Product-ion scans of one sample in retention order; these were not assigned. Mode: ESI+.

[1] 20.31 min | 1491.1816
713.6088;3 731.5643;55 745.5693;3 760.5571;98 774.5487;9
863.6812;2 884.4962;2 914.6719;2 942.9788;9 943.6292;100
1432.1555;1

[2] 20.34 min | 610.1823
147.0657;3 149.0449;15 167.0558;1 221.0843;30 225.0426;2
239.0951;9 266.9988;9 281.0512;20 285.0097;19 299.0618;13
326.9661;2 344.9766;3 355.0699;100 373.0804;1 400.9843;14
415.0372;11 418.9957;4 489.0542;2

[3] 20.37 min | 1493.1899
713.7748;3 714.5836;3 731.5653;41 732.5551;53 733.5715;32
745.6588;2 746.6940;4 747.6745;2 760.5441;48 761.5375;91
762.5365;45 774.5134;5 775.5911;8 776.5938;5 846.7299;2
864.8390;2 885.6160;3 943.5391;49 944.5903;100 945.5769;75
946.3160;2 1434.0790;2

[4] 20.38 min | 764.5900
124.9998;5 127.0042;1 184.0734;100 185.0771;42 186.0778;45
187.0814;10 188.0821;2 504.3459;1

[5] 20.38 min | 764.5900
184.0119;100 185.0103;58 186.0221;66 187.1137;17 188.0511;4
481.2822;2 499.3280;2 548.5797;2 577.4755;2 623.7826;4
636.9755;6 705.5643;2 746.4126;2 755.6020;1

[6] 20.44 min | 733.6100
124.9997;2 184.0732;100 185.0769;24 186.0777;11

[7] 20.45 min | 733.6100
184.0312;100 185.0493;31 186.0102;13 715.6312;18

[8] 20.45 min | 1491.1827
713.6432;3 731.5654;57 745.6715;3 760.5480;96 774.5557;11
863.6808;2 914.7687;2 943.5896;100 1432.0162;1

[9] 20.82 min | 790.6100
98.9841;1 124.9998;4 184.0734;100 185.0770;42 186.0778;42
187.0815;8 188.0823;1

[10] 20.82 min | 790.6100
183.9488;100 184.9613;38 185.9911;34 187.0838;10 188.0566;1
503.2717;1 527.2966;1

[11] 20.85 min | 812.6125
184.0487;100 185.1115;8 186.0454;2 502.5413;2 550.4777;2
626.7951;2 627.4842;6 628.6280;8 629.5121;1 751.6180;14
752.5821;57 753.6230;10 794.4517;2

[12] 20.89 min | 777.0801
184.0390;100 185.0416;35 186.0991;12 237.0653;12 238.0365;2
292.2683;2 364.1504;3 387.3072;21 390.3090;64 391.2581;5
392.3618;4 416.1610;3 418.4127;7 522.3712;6 593.4668;3
607.6392;2 652.4769;13 717.7717;4 732.7338;2 744.6692;3
758.5453;15 759.5241;3

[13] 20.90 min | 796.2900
184.0528;100 185.0105;13 480.4675;3 481.3270;3 554.5100;4
555.4706;8 612.6125;2 613.6314;3 627.6929;3 654.5889;1
736.6318;4 737.5179;13

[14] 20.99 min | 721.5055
91.8947;6 94.9578;6 99.0477;6 100.9336;6 138.8926;5
184.0732;100 185.0775;13 233.2905;6 259.7195;6 280.3001;8
387.9581;6 420.0303;6 421.7802;8 436.7318;7 458.4807;6
539.2529;7 580.5256;7

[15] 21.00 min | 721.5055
184.0771;100 185.1801;7 281.0292;12 285.2567;13 496.4220;13
517.2834;7 556.1248;9 574.4589;7 577.7182;7 578.6829;8
580.6604;35 591.3912;9 596.6551;23 597.6185;14 645.3680;10
660.1916;9 661.4506;41 663.5888;12 667.6615;10 675.6525;12
702.3792;10 703.5585;16

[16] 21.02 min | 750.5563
109.9398;2 114.0918;2 124.9993;3 146.9818;81 147.9848;2
184.0733;100 185.0768;22 186.0777;4 187.1478;2 195.9068;2
343.3227;2 362.6966;2 387.2897;5 465.2275;3 551.3413;3
580.5187;2 603.5351;8 604.5386;21 625.5157;12 626.5211;30
627.5031;2 632.0430;2

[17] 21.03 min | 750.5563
183.9978;17 185.0543;3 186.0424;1 364.2363;5 387.2204;3
390.2731;5 392.2292;2 603.5775;2 604.5388;5 609.5660;2
625.4459;68 626.4332;100 651.4147;2 663.4599;7 706.4839;1
731.6555;1 732.5839;2

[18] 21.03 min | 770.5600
91.0538;2 95.0853;4 109.1011;3 119.0859;3 124.9998;4
133.1020;2 146.9818;15 184.0733;100 185.0761;4 203.1804;3
204.1830;3 341.3046;14 342.3088;16 343.3114;8 550.5530;2
565.5174;6 587.4966;7 627.5346;3 628.5364;6 629.5415;39
646.5477;3 711.4828;2

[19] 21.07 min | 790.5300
184.0013;11 185.0126;4 186.0110;3 463.2346;2 506.2035;1
627.5874;2 649.4760;100 650.3489;1 667.5425;6 731.5010;3
747.4041;97 748.4503;1 772.6134;1 773.6278;1

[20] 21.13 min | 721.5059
124.9999;3 184.0733;100 185.0770;26 186.0777;15 187.0820;1

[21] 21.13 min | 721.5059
166.1142;1 184.0215;100 185.0501;31 186.0972;17 187.0530;2
478.3361;4 479.4827;6 480.3574;5 481.3619;1 482.4876;2
538.5841;1 552.7122;1 580.8939;1 596.5578;1 597.6517;4
653.6345;1 661.5234;1 685.3434;1 689.6545;2 694.4475;1
702.9492;2 703.7941;4

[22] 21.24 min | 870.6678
170.0493;7 184.0726;100 214.9299;6 245.2158;7 337.0755;7
385.8322;7 445.8553;6 504.3860;7 569.6733;7 591.3466;9
630.1249;7 649.3082;7 663.4824;7 687.7502;7

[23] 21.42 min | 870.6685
308.2380;2 488.3356;5 490.4454;13 491.4212;3 492.3218;2
528.2949;4 563.4471;4 564.5725;2 687.5408;3 786.6422;3
810.5145;8 811.5613;17 812.6451;100 816.6133;2 824.6466;4
825.5938;2 834.4620;5 835.6568;4 850.7225;3 851.5716;2
852.6394;6 853.4840;5

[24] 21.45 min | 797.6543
184.0318;100 184.9696;5 186.0332;1 528.3328;1 613.5892;1
614.6349;2 737.4880;8 738.5416;8 779.6501;19

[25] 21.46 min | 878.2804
207.0169;2 237.0579;25 311.0683;4 355.0234;2 371.0699;1
385.0778;2 429.0356;1 459.0833;1 533.0679;3 607.1562;8
828.2538;12 829.1627;100

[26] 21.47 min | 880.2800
149.0447;1 163.0605;4 207.0686;2 223.0637;5 225.0434;1
237.0794;100 238.0801;25 239.0759;21 281.0505;2 311.0981;6
312.0994;2 313.0952;2 355.0695;1

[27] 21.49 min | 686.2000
149.0448;58 221.0843;76 222.0850;18 223.0795;25 225.0430;46
239.0950;21 281.0511;25 285.0098;23 299.0614;20 341.0175;98
342.0183;58 343.0155;100 355.0699;71 356.0703;39 357.0675;76
359.0284;83 360.0293;47 361.0259;88 402.9817;25 429.0883;31
430.0883;20 431.0867;60

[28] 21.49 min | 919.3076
146.9819;45 167.9774;4 218.0383;4 218.1704;4 244.9502;4
308.0069;6 341.3009;5 383.7741;4 389.9171;4 397.2590;5
416.0058;4 572.7826;4 576.0825;5 610.8367;5 629.5499;22
651.5330;100 775.5276;50 782.2648;5 834.5948;24

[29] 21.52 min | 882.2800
163.0604;6 165.0587;1 207.0673;2 223.0636;4 224.0648;2
225.0427;1 225.0616;2 237.0794;100 238.0801;43 239.0759;58
240.0767;9 241.0723;3 301.0561;1 311.0977;3 312.0984;3
313.0948;5 314.0948;1

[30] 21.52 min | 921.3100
444.9251;4 500.3557;10 559.4299;5 636.3448;4 672.7763;3
737.4315;3 776.6038;5 789.6807;8 819.5426;4 834.4398;11
835.5667;100 836.6428;69 858.3551;7 860.7187;15 861.5601;5
862.4857;11 864.5580;4 883.4635;12 886.4894;4 902.5428;7
903.6895;10 904.9364;4

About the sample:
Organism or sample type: Homo sapiens
MS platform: LTQ Velos ETD
Sample: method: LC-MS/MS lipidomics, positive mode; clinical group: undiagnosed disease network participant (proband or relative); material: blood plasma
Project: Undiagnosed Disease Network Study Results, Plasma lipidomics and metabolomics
